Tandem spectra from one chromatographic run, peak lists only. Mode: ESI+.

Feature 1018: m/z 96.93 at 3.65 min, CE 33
m_z = np.array([97.04, 67.96])
abundance = np.array([999, 6])

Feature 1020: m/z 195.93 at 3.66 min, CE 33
m_z = np.array([163.94, 163.10, 177.09, 178.02, 181.81])
abundance = np.array([999, 275, 92, 78, 51])

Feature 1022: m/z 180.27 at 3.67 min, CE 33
m_z = np.array([134.03, 133.08, 135.04, 163.09, 132.00, 162.11])
abundance = np.array([999, 750, 167, 151, 74, 59])

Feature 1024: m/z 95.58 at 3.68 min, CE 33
m_z = np.array([95.80, 62.93, 66.92])
abundance = np.array([999, 2, 1])

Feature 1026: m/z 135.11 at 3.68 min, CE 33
m_z = np.array([135.06, 88.91, 107.00])
abundance = np.array([999, 220, 11])

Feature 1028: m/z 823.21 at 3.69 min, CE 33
m_z = np.array([661.34, 643.37, 629.60, 805.32])
abundance = np.array([999, 461, 173, 74])

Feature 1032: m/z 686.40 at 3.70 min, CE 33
m_z = np.array([524.35, 492.39, 654.55, 359.28])
abundance = np.array([999, 270, 161, 52])

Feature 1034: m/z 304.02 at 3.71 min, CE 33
m_z = np.array([286.78, 198.98, 285.21, 286.02])
abundance = np.array([999, 210, 188, 45])

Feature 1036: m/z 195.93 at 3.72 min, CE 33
m_z = np.array([163.91, 163.13, 177.07, 177.96, 181.63, 178.94])
abundance = np.array([999, 263, 92, 52, 51, 42])

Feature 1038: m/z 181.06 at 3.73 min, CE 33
m_z = np.array([134.00, 133.04, 163.06, 135.01, 132.03, 162.02, 148.96])
abundance = np.array([999, 670, 222, 197, 62, 49, 45])

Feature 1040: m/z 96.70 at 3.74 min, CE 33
m_z = np.array([95.88, 96.91])
abundance = np.array([999, 989])

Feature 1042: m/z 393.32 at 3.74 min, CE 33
m_z = np.array([203.13, 185.11, 148.96, 231.12, 273.25, 150.02, 333.39, 201.07, 375.50, 303.26, 167.05, 280.25, 214.70, 374.21, 279.21, 215.31, 261.42, 361.52])
abundance = np.array([999, 753, 618, 617, 527, 350, 318, 294, 264, 250, 229, 217, 187, 180, 160, 150, 113, 108])

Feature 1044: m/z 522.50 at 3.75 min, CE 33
m_z = np.array([329.34, 504.52, 503.54, 505.48, 330.32, 192.18, 328.35, 331.40, 193.15, 227.08, 313.31])
abundance = np.array([999, 398, 208, 206, 182, 136, 114, 70, 48, 46, 44])

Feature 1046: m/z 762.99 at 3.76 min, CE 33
m_z = np.array([393.26])
abundance = np.array([999])

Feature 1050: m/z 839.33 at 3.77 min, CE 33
m_z = np.array([821.25, 659.32, 677.42, 789.51, 802.38, 788.60, 554.41])
abundance = np.array([999, 354, 71, 63, 52, 51, 41])

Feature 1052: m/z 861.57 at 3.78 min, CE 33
m_z = np.array([829.54, 830.55, 843.43, 811.49, 738.50, 541.39, 842.50, 844.52, 812.60])
abundance = np.array([999, 366, 110, 89, 58, 49, 47, 43, 42])

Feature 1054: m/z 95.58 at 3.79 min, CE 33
m_z = np.array([95.79, 77.07])
abundance = np.array([999, 1])

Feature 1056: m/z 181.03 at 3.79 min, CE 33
m_z = np.array([133.95, 133.01, 163.02, 135.00, 132.20, 149.07, 161.88])
abundance = np.array([999, 684, 328, 191, 77, 59, 48])

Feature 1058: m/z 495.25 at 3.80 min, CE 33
m_z = np.array([333.23, 275.17, 423.29, 315.22, 261.06, 334.14, 316.31, 424.33, 476.42, 276.25, 477.45, 257.23, 262.20])
abundance = np.array([999, 582, 532, 447, 375, 151, 85, 80, 61, 56, 54, 52, 49])

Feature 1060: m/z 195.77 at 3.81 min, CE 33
m_z = np.array([163.92, 163.03, 177.07, 178.11])
abundance = np.array([999, 204, 95, 54])

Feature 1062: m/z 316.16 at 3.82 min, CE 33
m_z = np.array([299.02, 271.25])
abundance = np.array([999, 51])

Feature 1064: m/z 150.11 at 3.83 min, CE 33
m_z = np.array([149.96, 132.01, 131.06, 122.92, 121.97, 133.00, 130.04, 148.08])
abundance = np.array([999, 211, 175, 114, 45, 35, 29, 15])

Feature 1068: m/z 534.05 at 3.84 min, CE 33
m_z = np.array([337.04, 354.72, 215.18, 233.02, 354.01])
abundance = np.array([999, 238, 226, 162, 49])

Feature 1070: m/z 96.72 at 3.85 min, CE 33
m_z = np.array([95.84, 96.87])
abundance = np.array([999, 953])

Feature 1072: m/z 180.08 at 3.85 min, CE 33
m_z = np.array([163.00, 132.99, 133.94, 162.16, 131.97, 135.12])
abundance = np.array([999, 361, 228, 83, 76, 42])

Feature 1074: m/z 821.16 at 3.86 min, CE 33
m_z = np.array([659.33, 803.52, 627.32, 641.53, 303.26, 788.92, 583.51])
abundance = np.array([999, 425, 405, 361, 65, 48, 45])

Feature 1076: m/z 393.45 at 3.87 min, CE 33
m_z = np.array([203.06, 148.97, 200.99, 231.09, 303.31, 375.33, 374.44, 370.63, 185.10, 149.95, 333.26, 273.24, 215.32, 167.03, 376.40, 280.21, 232.24, 213.25])
abundance = np.array([999, 409, 365, 355, 314, 307, 216, 212, 201, 198, 183, 129, 129, 114, 103, 99, 97, 96])

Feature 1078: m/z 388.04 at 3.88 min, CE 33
m_z = np.array([191.10, 370.46, 371.22, 369.39, 341.34, 324.29, 342.33, 355.25, 209.19, 312.33, 325.29, 313.38])
abundance = np.array([999, 440, 306, 200, 143, 140, 112, 89, 65, 61, 52, 47])

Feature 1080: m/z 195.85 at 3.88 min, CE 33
m_z = np.array([163.88, 162.93, 177.12, 178.05, 181.75])
abundance = np.array([999, 169, 117, 69, 42])

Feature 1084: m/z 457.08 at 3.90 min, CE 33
m_z = np.array([439.06, 191.16, 421.22, 209.00, 133.08, 403.13])
abundance = np.array([999, 495, 263, 234, 81, 64])

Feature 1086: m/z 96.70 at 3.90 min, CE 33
m_z = np.array([96.91, 95.83])
abundance = np.array([999, 842])

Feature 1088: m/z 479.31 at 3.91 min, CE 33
m_z = np.array([435.37, 436.40, 289.23, 393.42])
abundance = np.array([999, 206, 115, 102])

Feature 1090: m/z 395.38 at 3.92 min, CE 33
m_z = np.array([275.21, 185.09, 153.01, 233.22, 377.42, 215.13, 276.23, 265.03, 359.34, 335.26, 214.49, 305.02, 234.10, 203.08, 376.24, 257.29, 378.29, 364.23])
abundance = np.array([999, 519, 512, 488, 470, 206, 145, 142, 100, 92, 79, 75, 74, 69, 67, 61, 45, 44])

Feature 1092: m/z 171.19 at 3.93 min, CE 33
m_z = np.array([88.85, 71.97, 153.03])
abundance = np.array([999, 116, 45])

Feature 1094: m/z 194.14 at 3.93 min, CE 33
m_z = np.array([165.96, 167.00, 164.95])
abundance = np.array([999, 101, 77])

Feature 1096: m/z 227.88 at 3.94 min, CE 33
m_z = np.array([211.08, 208.94, 199.16, 210.10, 213.10, 195.04, 200.04, 158.87])
abundance = np.array([999, 182, 168, 153, 85, 66, 57, 50])

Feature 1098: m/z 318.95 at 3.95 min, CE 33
m_z = np.array([301.34, 302.26, 300.51])
abundance = np.array([999, 771, 459])

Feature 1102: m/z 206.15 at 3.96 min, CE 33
m_z = np.array([188.97, 187.09])
abundance = np.array([999, 70])

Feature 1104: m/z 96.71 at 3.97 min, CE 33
m_z = np.array([96.85, 54.94, 66.96, 68.07])
abundance = np.array([999, 4, 2, 2])

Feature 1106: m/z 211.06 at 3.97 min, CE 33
m_z = np.array([193.10, 148.98, 177.81, 192.25, 175.04, 178.99, 194.11, 165.12, 182.30, 163.16, 150.20, 183.02, 134.97, 151.17, 164.05, 180.05])
abundance = np.array([999, 645, 503, 269, 202, 162, 124, 71, 57, 52, 49, 49, 47, 47, 46, 43])

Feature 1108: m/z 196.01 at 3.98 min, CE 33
m_z = np.array([150.04, 163.94, 163.25, 149.08])
abundance = np.array([999, 406, 142, 51])

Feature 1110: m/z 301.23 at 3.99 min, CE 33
m_z = np.array([133.04, 134.01, 271.30, 270.33])
abundance = np.array([999, 775, 70, 60])

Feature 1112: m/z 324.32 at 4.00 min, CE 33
m_z = np.array([294.15, 190.03, 295.20, 293.19, 191.11, 172.12, 189.14])
abundance = np.array([999, 521, 276, 116, 96, 67, 43])

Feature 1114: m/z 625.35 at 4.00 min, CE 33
m_z = np.array([324.20, 323.17, 325.22])
abundance = np.array([999, 202, 47])

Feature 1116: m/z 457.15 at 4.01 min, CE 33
m_z = np.array([209.05, 191.07, 439.33, 151.16, 421.32, 173.08, 163.02, 147.12, 149.09])
abundance = np.array([999, 507, 81, 70, 67, 57, 49, 42, 40])

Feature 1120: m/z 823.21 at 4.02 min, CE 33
m_z = np.array([698.29, 659.34, 536.32, 699.31, 627.34, 538.39, 660.32, 537.54, 700.31, 789.28, 666.20, 628.34, 805.45, 804.72, 790.35, 667.29, 661.32, 641.50])
abundance = np.array([999, 762, 634, 418, 408, 401, 344, 322, 228, 183, 175, 168, 157, 149, 118, 110, 100, 94])

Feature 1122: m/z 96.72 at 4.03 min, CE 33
m_z = np.array([96.84, 55.03, 67.93])
abundance = np.array([999, 5, 1])

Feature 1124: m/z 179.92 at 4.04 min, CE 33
m_z = np.array([132.98, 163.03, 134.05, 132.05, 161.07, 162.08, 150.92, 146.98, 148.01])
abundance = np.array([999, 658, 435, 323, 96, 96, 88, 47, 46])

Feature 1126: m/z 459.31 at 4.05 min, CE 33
m_z = np.array([211.14, 193.07, 175.11, 423.24, 134.99, 441.28])
abundance = np.array([999, 380, 273, 150, 137, 67])

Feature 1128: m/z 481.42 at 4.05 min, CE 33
m_z = np.array([437.46, 438.45, 395.40])
abundance = np.array([999, 194, 95])

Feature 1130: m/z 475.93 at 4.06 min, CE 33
m_z = np.array([459.41, 344.40, 457.45, 314.43, 301.26, 456.54, 347.28, 458.35, 216.06, 343.47, 388.58, 312.43, 403.39, 313.44, 329.46, 431.39, 374.50, 355.07])
abundance = np.array([999, 579, 376, 365, 363, 347, 290, 287, 273, 270, 205, 200, 186, 174, 163, 149, 148, 140])

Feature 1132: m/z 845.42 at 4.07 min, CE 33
m_z = np.array([813.50, 814.49, 690.40, 722.49, 811.49, 691.51, 542.39, 541.44])
abundance = np.array([999, 214, 176, 167, 67, 56, 53, 46])

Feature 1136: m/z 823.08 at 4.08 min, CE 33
m_z = np.array([659.35, 660.34, 627.40, 803.59, 641.51, 628.43, 804.50, 805.50, 642.50, 789.28, 538.45, 661.39, 303.24, 791.45])
abundance = np.array([999, 365, 330, 254, 156, 149, 107, 87, 70, 62, 62, 56, 46, 45])

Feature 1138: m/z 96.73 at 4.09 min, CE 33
m_z = np.array([96.97, 68.85])
abundance = np.array([999, 13])

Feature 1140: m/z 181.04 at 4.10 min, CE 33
m_z = np.array([162.94, 133.97, 133.03, 135.03])
abundance = np.array([999, 306, 197, 62])

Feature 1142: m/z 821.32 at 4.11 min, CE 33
m_z = np.array([659.26, 627.38, 803.41, 641.51, 789.39, 303.21, 583.59])
abundance = np.array([999, 432, 290, 238, 78, 54, 46])

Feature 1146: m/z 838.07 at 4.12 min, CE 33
m_z = np.array([714.44, 805.54, 675.42, 819.45, 676.30, 674.69, 804.42, 818.76, 642.35, 657.36, 643.43, 713.25, 794.73, 682.41, 658.69, 802.65, 806.51, 791.47])
abundance = np.array([999, 937, 746, 524, 468, 432, 400, 364, 216, 203, 202, 197, 175, 162, 156, 151, 150, 150])

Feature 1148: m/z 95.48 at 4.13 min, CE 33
m_z = np.array([95.86, 95.09, 67.01])
abundance = np.array([999, 806, 7])

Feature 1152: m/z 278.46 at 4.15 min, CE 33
m_z = np.array([233.13, 234.20, 117.01, 104.94, 90.83, 191.09, 154.96, 205.03])
abundance = np.array([999, 185, 179, 152, 152, 107, 103, 43])

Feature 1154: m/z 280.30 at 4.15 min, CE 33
m_z = np.array([234.18, 204.78, 233.08, 116.89, 90.92, 149.08, 235.14, 104.94, 118.01, 192.17, 156.04, 91.96, 105.95, 155.10])
abundance = np.array([999, 279, 136, 107, 103, 96, 87, 85, 83, 80, 63, 61, 52, 48])

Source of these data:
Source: Nicotiana tabacum
Run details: material: leaf; strain: White Burley; method: LC-MS positive ion mode, Thermo LTQ
Title: M-CMV infected Nicotiana tabacum
